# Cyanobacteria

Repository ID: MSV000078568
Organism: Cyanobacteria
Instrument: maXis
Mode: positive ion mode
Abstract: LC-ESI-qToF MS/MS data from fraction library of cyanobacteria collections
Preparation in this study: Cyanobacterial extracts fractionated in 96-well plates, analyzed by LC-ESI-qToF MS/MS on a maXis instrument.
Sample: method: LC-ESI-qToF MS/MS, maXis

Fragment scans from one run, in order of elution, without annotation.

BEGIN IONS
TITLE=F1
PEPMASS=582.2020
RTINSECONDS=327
241.081 100
355.147 74
302.171 33
201.090 29
364.170 27
579.367 26
301.174 25
214.105 25
291.183 25
114.127 23
318.243 22
242.089 21
203.094 20
505.254 20
152.117 20
156.984 20
263.084 19
274.151 19
328.169 19
260.075 19
320.184 19
323.153 19
END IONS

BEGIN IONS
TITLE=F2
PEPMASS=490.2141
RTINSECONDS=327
454.294 100
488.302 99
161.093 50
332.143 45
192.109 43
399.282 42
398.270 41
237.165 41
464.723 39
211.114 38
110.064 36
414.143 36
116.072 34
242.129 34
143.082 33
261.106 33
173.093 32
337.135 32
456.261 31
191.106 31
259.130 31
320.191 31
END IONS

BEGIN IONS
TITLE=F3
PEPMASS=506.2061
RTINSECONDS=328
470.282 100
177.088 99
471.294 69
159.077 55
504.309 53
441.232 49
246.136 46
187.152 43
346.208 42
385.167 39
469.326 39
131.971 38
267.179 35
143.084 34
197.138 34
301.172 34
367.083 34
379.263 32
424.307 32
172.082 32
315.166 32
345.054 32
END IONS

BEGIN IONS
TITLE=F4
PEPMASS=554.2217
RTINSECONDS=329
307.125 100
293.146 51
393.200 36
177.089 30
301.174 24
394.203 20
323.118 20
308.129 19
295.154 18
207.072 17
551.360 16
225.086 13
468.208 12
294.152 12
313.169 12
365.204 10
309.142 9
331.157 8
471.733 8
552.227 8
366.214 8
523.129 7
END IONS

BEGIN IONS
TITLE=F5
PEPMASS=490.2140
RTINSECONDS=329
332.137 100
488.300 48
360.136 40
454.294 40
261.110 38
239.095 36
250.180 35
294.243 35
133.056 33
133.105 32
403.143 32
473.489 31
379.247 31
324.159 29
352.176 29
372.712 29
425.316 29
130.083 29
205.084 28
253.194 28
301.179 28
405.267 28
END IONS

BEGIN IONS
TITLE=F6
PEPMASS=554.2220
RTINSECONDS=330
307.126 100
293.147 68
393.199 49
308.128 26
207.073 23
323.121 14
294.147 13
365.202 11
225.082 9
236.086 7
134.095 7
266.108 7
394.204 7
468.211 6
265.151 6
311.152 5
395.201 5
526.284 5
209.079 5
309.132 5
534.304 5
177.096 4
END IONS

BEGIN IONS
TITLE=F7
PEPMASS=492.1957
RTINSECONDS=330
490.268 100
362.199 23
262.185 18
445.288 12
169.083 12
155.063 11
353.172 11
426.251 11
359.136 10
329.211 10
171.081 10
143.080 9
451.281 9
135.077 9
152.068 9
302.170 9
362.144 9
281.247 9
179.057 9
185.127 9
290.830 9
208.121 8
END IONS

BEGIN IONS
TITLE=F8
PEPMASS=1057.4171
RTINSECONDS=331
526.241 100
527.244 38
554.282 21
528.246 10
555.285 10
556.285 4
529.244 3
331.154 3
557.289 2
END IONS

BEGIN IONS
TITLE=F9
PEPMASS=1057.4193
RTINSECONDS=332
526.240 100
527.242 37
554.282 17
528.247 7
555.286 6
526.312 5
331.151 3
529.246 2
556.291 2
END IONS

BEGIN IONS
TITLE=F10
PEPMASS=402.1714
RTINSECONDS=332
293.131 100
101.009 77
134.093 74
399.273 69
359.252 62
126.025 60
257.952 60
327.124 60
219.132 57
359.196 57
297.120 55
321.232 55
251.900 53
261.190 53
348.054 53
252.052 52
327.235 48
363.253 48
400.263 48
301.153 47
335.172 47
204.050 45
END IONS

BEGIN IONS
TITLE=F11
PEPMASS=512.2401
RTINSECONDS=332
510.315 100
461.866 47
188.117 46
192.028 45
328.204 44
435.133 44
467.274 44
161.092 43
169.103 43
158.965 42
455.203 42
243.943 39
335.125 39
380.185 39
177.110 38
342.214 38
343.868 38
403.254 38
213.084 37
416.807 37
509.275 37
177.050 36
END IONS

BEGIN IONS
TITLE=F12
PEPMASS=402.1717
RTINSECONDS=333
321.237 100
143.172 64
329.709 59
156.095 58
177.094 57
359.182 55
147.118 54
386.272 52
109.107 51
237.173 51
158.967 50
288.888 50
295.165 50
317.990 50
350.102 50
239.135 49
317.146 49
147.139 48
255.853 48
286.984 48
308.095 48
269.836 47
END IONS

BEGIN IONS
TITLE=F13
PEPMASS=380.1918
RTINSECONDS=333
204.174 100
344.255 90
205.158 88
222.184 54
161.130 52
187.146 45
206.160 31
362.227 28
345.265 22
364.218 21
119.085 21
159.115 19
223.189 19
145.100 19
151.112 18
190.120 16
149.093 14
377.280 12
93.072 11
107.082 11
327.248 11
224.156 11
END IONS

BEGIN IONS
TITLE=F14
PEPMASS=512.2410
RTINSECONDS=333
510.315 100
156.098 69
313.181 64
288.141 63
510.280 63
219.138 62
178.049 60
437.169 58
308.182 53
473.297 53
256.239 51
396.102 51
468.289 51
178.075 50
498.260 50
183.137 49
469.271 49
206.087 48
187.149 47
389.175 46
509.291 46
179.056 43
END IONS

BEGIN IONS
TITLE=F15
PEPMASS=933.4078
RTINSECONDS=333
554.281 100
555.284 35
556.289 11
526.248 5
402.212 4
468.209 2
554.379 2
393.193 2
555.362 2
END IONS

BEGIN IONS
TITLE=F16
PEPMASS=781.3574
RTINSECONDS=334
402.215 100
404.214 24
403.218 21
405.216 7
END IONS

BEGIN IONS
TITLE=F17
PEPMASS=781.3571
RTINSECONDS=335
402.217 100
404.213 46
403.219 24
405.216 8
END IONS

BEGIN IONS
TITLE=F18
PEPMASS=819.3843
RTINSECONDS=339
421.232 100
422.234 17
321.140 16
146.981 7
423.234 5
221.050 4
423.313 2
373.138 2
416.995 2
422.181 2
483.219 2
465.281 2
410.858 2
226.983 2
424.243 2
628.839 2
753.346 2
END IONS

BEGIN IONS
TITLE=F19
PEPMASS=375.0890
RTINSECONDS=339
293.208 100
373.235 16
294.209 10
253.112 8
167.084 8
207.209 6
217.175 6
295.216 6
306.951 6
311.169 6
373.125 6
327.189 6
295.908 6
220.930 5
345.191 5
133.038 5
277.205 5
227.154 5
331.156 5
341.302 5
135.141 5
278.102 5
END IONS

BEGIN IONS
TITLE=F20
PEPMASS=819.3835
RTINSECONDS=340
421.232 100
321.144 23
422.236 19
423.230 11
315.187 8
775.792 7
478.837 7
437.070 6
174.134 6
567.032 6
226.953 6
404.222 6
656.126 6
730.262 6
302.820 5
410.181 5
503.136 5
712.435 5
335.133 5
803.376 5
607.160 5
273.148 5
END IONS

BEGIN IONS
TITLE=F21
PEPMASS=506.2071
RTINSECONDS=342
446.233 100
440.270 81
503.310 78
503.228 75
447.236 65
286.171 62
504.246 57
381.966 56
177.090 51
123.083 50
133.107 50
371.866 50
319.205 48
410.277 48
211.084 47
192.144 46
279.198 46
451.128 46
236.212 45
362.935 45
292.148 45
109.101 44
END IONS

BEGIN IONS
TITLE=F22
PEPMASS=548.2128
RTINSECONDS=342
319.148 100
320.190 91
466.269 69
108.981 63
255.173 57
473.258 56
516.246 56
434.188 55
428.353 54
221.116 52
436.197 49
195.136 48
288.926 48
518.239 48
285.134 47
546.242 46
185.111 45
438.260 44
456.243 44
228.202 43
249.176 43
291.230 43
END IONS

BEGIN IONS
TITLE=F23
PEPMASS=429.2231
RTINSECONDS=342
290.166 100
141.068 89
145.105 83
271.107 70
148.089 60
400.952 58
149.018 57
165.088 55
289.210 55
427.244 55
206.190 54
130.046 49
348.143 49
162.136 48
200.144 47
133.024 46
226.944 46
381.237 46
248.887 45
288.126 45
332.841 45
397.256 45
END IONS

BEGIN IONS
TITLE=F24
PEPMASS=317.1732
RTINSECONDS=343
315.224 100
315.186 60
259.062 25
313.106 24
315.101 23
217.201 22
314.223 22
149.901 22
157.101 22
218.194 22
144.999 20
175.143 18
258.281 17
276.938 17
277.210 17
315.143 17
131.973 16
187.108 16
251.149 16
280.253 16
END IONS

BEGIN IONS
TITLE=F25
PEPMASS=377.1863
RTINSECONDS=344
293.209 100
375.129 25
294.212 24
277.217 20
374.232 17
375.249 14
263.927 12
161.134 11
163.152 11
101.061 11
95.082 10
175.958 10
147.114 9
329.250 9
345.283 9
135.120 9
131.085 9
280.189 9
278.221 9
279.231 9
208.137 9
253.165 9
END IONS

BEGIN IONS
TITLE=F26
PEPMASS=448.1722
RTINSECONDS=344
445.249 100
446.232 86
418.096 75
184.083 73
445.305 61
342.166 60
120.084 59
258.281 59
296.160 59
241.906 56
265.147 56
411.135 56
168.018 54
149.135 53
298.084 52
325.138 51
343.150 51
356.193 49
402.104 49
170.993 48
186.054 48
301.139 48
END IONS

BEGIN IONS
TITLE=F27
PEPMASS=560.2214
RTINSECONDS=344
201.089 100
186.066 27
542.268 25
158.071 23
173.094 20
558.258 15
202.094 14
129.070 14
154.123 12
514.241 11
543.273 10
316.165 9
143.084 8
128.066 8
367.242 8
148.109 8
149.132 8
332.170 8
511.223 8
501.307 8
144.055 8
299.147 8
END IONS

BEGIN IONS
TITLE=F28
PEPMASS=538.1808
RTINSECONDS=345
161.096 100
357.164 89
243.097 64
160.035 44
536.286 41
318.126 39
204.060 37
479.198 37
203.104 34
162.101 32
223.088 31
167.109 30
270.968 29
282.278 29
177.129 28
173.095 26
222.072 26
283.012 26
349.202 26
244.108 25
358.167 25
441.064 25
END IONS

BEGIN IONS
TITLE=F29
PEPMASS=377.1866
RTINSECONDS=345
293.206 100
277.215 71
295.218 52
176.148 49
375.133 42
165.129 39
137.133 36
250.195 36
320.899 34
313.169 34
149.094 33
327.689 33
123.113 32
189.117 31
317.664 30
217.043 28
317.207 28
156.098 28
168.101 27
221.152 27
294.217 27
369.143 27
END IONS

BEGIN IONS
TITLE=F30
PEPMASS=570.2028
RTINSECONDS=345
243.097 100
161.094 86
568.311 62
237.090 55
520.074 55
470.206 53
357.165 52
212.057 50
109.099 48
358.166 48
429.202 47
342.228 41
244.102 40
349.179 38
162.094 38
336.149 38
351.156 36
448.044 36
457.204 36
343.159 35
399.209 35
162.002 32
END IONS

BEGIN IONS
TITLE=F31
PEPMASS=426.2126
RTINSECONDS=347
173.043 100
173.103 91
337.219 89
226.993 87
307.257 87
272.106 84
355.243 83
397.239 83
175.115 78
156.138 75
251.121 75
355.105 75
106.076 72
293.141 72
114.991 70
424.323 70
207.117 67
203.108 66
256.038 66
283.195 66
261.083 64
105.082 63
END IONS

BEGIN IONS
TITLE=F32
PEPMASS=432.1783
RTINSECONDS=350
269.132 100
429.308 86
149.023 70
352.120 69
337.135 68
399.281 65
226.952 59
269.160 58
328.298 58
398.014 58
429.261 56
161.147 55
378.704 55
409.008 53
415.079 53
133.088 51
429.202 51
218.162 50
235.060 50
413.042 50
415.354 50
430.386 50
END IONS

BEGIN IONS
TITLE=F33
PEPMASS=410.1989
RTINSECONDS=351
378.219 100
379.222 40
155.025 34
380.215 29
172.050 19
154.040 16
157.022 16
381.222 14
343.219 13
156.030 13
136.077 12
199.154 11
355.135 11
95.085 11
367.925 10
207.177 10
159.113 9
391.196 9
347.067 9
147.114 9
182.075 8
247.233 8
END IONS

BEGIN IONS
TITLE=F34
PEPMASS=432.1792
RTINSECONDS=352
269.126 100
430.274 82
430.323 71
271.125 60
192.111 56
226.947 56
END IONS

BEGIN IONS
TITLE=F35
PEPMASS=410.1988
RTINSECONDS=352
378.219 100
155.025 47
379.221 36
380.214 35
172.052 25
157.022 20
371.158 15
136.074 11
381.221 8
174.049 7
339.173 6
121.059 6
182.074 6
201.088 6
230.145 6
342.126 6
387.255 6
129.068 6
140.104 6
109.100 5
129.025 5
267.072 5
END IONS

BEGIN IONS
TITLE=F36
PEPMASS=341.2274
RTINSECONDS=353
170.052 100
339.185 100
217.152 95
321.245 87
304.085 85
314.184 80
264.157 78
227.126 76
336.876 76
322.148 73
121.100 69
339.261 69
331.199 64
END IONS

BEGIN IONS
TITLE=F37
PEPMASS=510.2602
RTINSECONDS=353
508.249 100
508.279 76
420.847 65
429.078 58
328.201 57
470.738 56
314.833 54
344.186 52
442.283 51
496.269 49
507.815 49
159.118 48
397.101 48
109.105 47
405.171 46
220.076 45
278.089 45
147.079 44
449.844 43
281.126 41
496.384 41
147.113 39
END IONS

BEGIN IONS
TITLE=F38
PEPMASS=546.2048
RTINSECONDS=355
466.253 100
205.119 54
467.263 44
224.091 29
357.174 27
412.254 27
497.160 27
198.941 26
206.125 26
256.927 26
256.969 26
159.110 24
443.193 24
500.747 24
359.127 24
499.154 24
447.303 23
161.097 22
472.235 22
476.211 22
245.119 21
198.111 21
END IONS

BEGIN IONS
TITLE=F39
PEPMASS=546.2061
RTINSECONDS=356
205.121 100
467.258 87
466.258 85
177.091 69
360.185 50
544.163 39
249.120 38
543.291 33
472.218 33
109.070 31
544.292 31
199.076 30
214.067 30
381.155 29
137.140 29
245.114 29
210.077 28
542.160 28
147.077 28
516.258 28
206.127 27
526.013 27
END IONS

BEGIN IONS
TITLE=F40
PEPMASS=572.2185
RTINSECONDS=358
331.151 100
570.261 95
217.081 84
177.090 58
420.177 55
418.734 54
496.264 52
425.951 50
486.885 48
111.080 47
321.826 45
451.047 45
161.091 45
393.386 45
194.077 44
484.574 43
277.220 42
516.242 42
569.301 42
362.150 40
569.217 40
569.255 40
END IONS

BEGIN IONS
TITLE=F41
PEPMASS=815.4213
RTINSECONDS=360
506.265 100
343.119 85
811.572 79
48.051 76
293.250 76
208.146 75
458.251 71
403.242 69
120.040 68
649.222 66
752.427 66
179.944 65
468.224 65
292.889 63
446.041 63
614.372 62
331.166 60
443.234 59
625.753 57
761.920 57
507.093 56
768.360 56
END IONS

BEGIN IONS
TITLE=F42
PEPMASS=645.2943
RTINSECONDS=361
556.317 100
435.158 75
405.228 72
149.103 68
506.262 67
447.253 66
642.397 61
294.950 57
181.059 56
346.100 56
233.127 55
346.819 54
185.078 50
175.786 49
459.470 49
273.150 48
397.164 46
402.236 46
326.235 45
589.319 45
192.183 44
436.167 43
END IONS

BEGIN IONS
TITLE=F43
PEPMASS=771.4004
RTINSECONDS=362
366.339 100
506.257 100
183.134 96
507.250 96
287.143 94
313.162 92
341.129 92
717.445 92
300.229 89
696.827 89
430.923 87
165.129 85
262.926 85
601.749 85
751.380 85
537.824 83
726.754 83
543.204 81
296.123 79
424.106 79
716.348 79
726.947 79
END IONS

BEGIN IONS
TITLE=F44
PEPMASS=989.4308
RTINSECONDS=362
506.264 100
507.267 27
508.262 25
509.265 8
END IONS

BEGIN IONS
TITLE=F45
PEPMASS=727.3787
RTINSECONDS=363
506.261 100
131.085 89
508.261 85
288.152 84
507.251 84
223.070 80
350.218 79
271.126 77
224.106 74
294.957 70
329.254 70
271.050 69
687.438 69
711.448 69
364.263 67
594.932 66
521.274 64
664.245 64
303.153 62
426.154 61
306.216 59
382.174 59
END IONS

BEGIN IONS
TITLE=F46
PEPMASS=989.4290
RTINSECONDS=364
506.265 100
508.263 36
507.268 30
509.266 7
END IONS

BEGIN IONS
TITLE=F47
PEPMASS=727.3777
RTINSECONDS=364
503.257 100
453.117 90
393.143 85
679.340 80
210.149 75
468.273 75
641.347 75
158.063 74
708.543 74
347.201 72
502.240 72
355.863 70
685.504 70
220.132 69
430.230 69
533.304 67
205.994 64
488.873 64
506.271 62
724.523 62
143.020 61
505.268 61
END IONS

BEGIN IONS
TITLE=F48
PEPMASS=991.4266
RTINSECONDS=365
506.264 100
508.261 36
507.267 30
509.263 8
END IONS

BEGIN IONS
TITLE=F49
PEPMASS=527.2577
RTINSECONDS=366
525.290 100
524.232 70
525.243 53
319.201 50
148.979 46
178.129 45
249.129 41
304.904 41
351.250 39
135.120 38
242.132 37
246.127 37
484.276 37
299.192 36
216.089 34
471.330 34
510.302 34
525.082 34
134.015 34
156.036 34
163.070 33
318.136 33
END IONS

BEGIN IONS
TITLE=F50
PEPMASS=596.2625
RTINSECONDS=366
263.138 100
383.186 83
226.953 55
401.199 53
363.190 52
526.306 51
264.260 44
437.252 41
398.883 41
483.242 41
100.111 40
365.193 38
169.087 37
215.136 36
452.231 36
260.942 36
455.283 35
147.089 34
485.310 34
139.034 33
207.117 33
344.898 33
END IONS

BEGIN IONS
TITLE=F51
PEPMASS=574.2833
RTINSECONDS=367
506.259 100
214.144 64
507.269 56
506.314 44
215.141 37
218.135 37
447.280 37
574.286 34
196.127 27
547.353 26
133.093 25
136.075 25
320.146 25
243.009 24
546.354 24
186.147 24
508.254 24
200.124 23
525.251 22
383.166 21
331.229 21
383.201 21
END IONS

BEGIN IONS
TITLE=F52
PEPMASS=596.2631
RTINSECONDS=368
363.194 100
401.201 81
509.262 56
594.300 56
365.194 54
135.081 54
145.102 52
527.305 47
220.117 46
364.208 46
377.227 46
321.213 45
545.409 45
509.157 44
301.136 43
484.250 43
234.088 42
317.111 42
351.194 42
383.194 42
332.228 41
196.122 40
END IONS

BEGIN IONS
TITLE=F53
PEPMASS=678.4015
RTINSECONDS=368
661.451 100
600.267 73
133.085 70
676.598 69
174.128 68
356.178 68
215.125 65
315.137 63
610.852 63
245.098 61
291.223 61
375.251 61
184.132 59
215.043 59
337.917 59
481.248 59
147.074 58
105.068 57
386.231 57
291.196 55
547.172 55
566.212 55
END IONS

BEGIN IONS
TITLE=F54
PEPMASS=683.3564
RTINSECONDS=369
248.219 100
147.995 96
376.263 93
603.205 93
315.247 84
505.737 84
273.157 82
375.247 82
382.170 82
600.321 80
459.198 78
548.248 78
441.336 76
243.025 75
616.318 75
615.810 73
158.960 71
401.220 71
509.292 71
133.084 69
411.225 69
363.151 67
END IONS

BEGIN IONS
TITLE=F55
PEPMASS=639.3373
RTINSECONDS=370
639.330 100
350.926 96
525.950 96
573.927 93
286.318 91
542.134 86
357.204 84
128.062 80
557.257 80
632.571 79
388.258 77
636.255 77
402.153 75
249.032 73
263.126 73
327.002 73
567.534 73
609.354 73
500.827 71
331.214 68
271.145 66
391.216 66
END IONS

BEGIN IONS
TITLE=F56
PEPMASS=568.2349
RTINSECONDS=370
321.140 100
293.145 88
322.141 54
294.150 45
565.292 42
566.294 36
407.210 31
379.216 30
408.212 30
362.925 28
546.977 27
195.067 23
418.898 23
537.797 22
207.075 20
401.268 20
511.377 20
445.274 20
303.069 19
375.251 19
486.162 19
307.125 19
END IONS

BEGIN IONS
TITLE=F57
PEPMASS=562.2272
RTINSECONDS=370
528.348 100
517.249 83
516.248 71
480.270 67
408.313 63
559.420 62
197.133 61
438.344 61
281.834 59
560.198 59
175.109 57
279.165 55
286.897 55
388.211 55
149.096 52
223.103 52
235.076 52
283.219 52
403.259 52
418.874 52
288.923 51
347.097 51
END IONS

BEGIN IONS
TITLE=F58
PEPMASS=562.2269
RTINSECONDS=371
516.254 100
560.298 71
410.241 68
480.266 64
517.252 64
518.239 62
137.135 61
244.130 56
298.019 52
193.105 50
274.197 50
559.290 50
248.950 47
430.931 47
399.209 46
443.193 46
484.203 44
285.234 42
507.425 42
288.132 42
438.814 42
548.219 42
END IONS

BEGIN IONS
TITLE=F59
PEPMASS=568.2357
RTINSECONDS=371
321.138 100
565.291 79
207.072 66
202.087 58
458.218 58
382.185 53
379.210 51
293.148 48
566.243 40
298.148 37
239.187 33
415.874 30
137.096 29
499.194 29
264.122 28
288.930 28
501.210 27
362.045 26
149.079 26
550.505 26
566.291 25
180.850 25
END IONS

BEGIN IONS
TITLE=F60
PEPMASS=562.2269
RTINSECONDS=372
517.259 100
161.094 64
560.265 57
205.122 55
258.125 48
174.107 47
315.151 47
516.252 46
255.160 44
332.159 44
543.338 43
518.256 41
162.097 40
300.135 40
528.484 40
485.166 38
343.171 37
288.929 36
421.700 36
486.359 36
307.174 35
481.267 35
END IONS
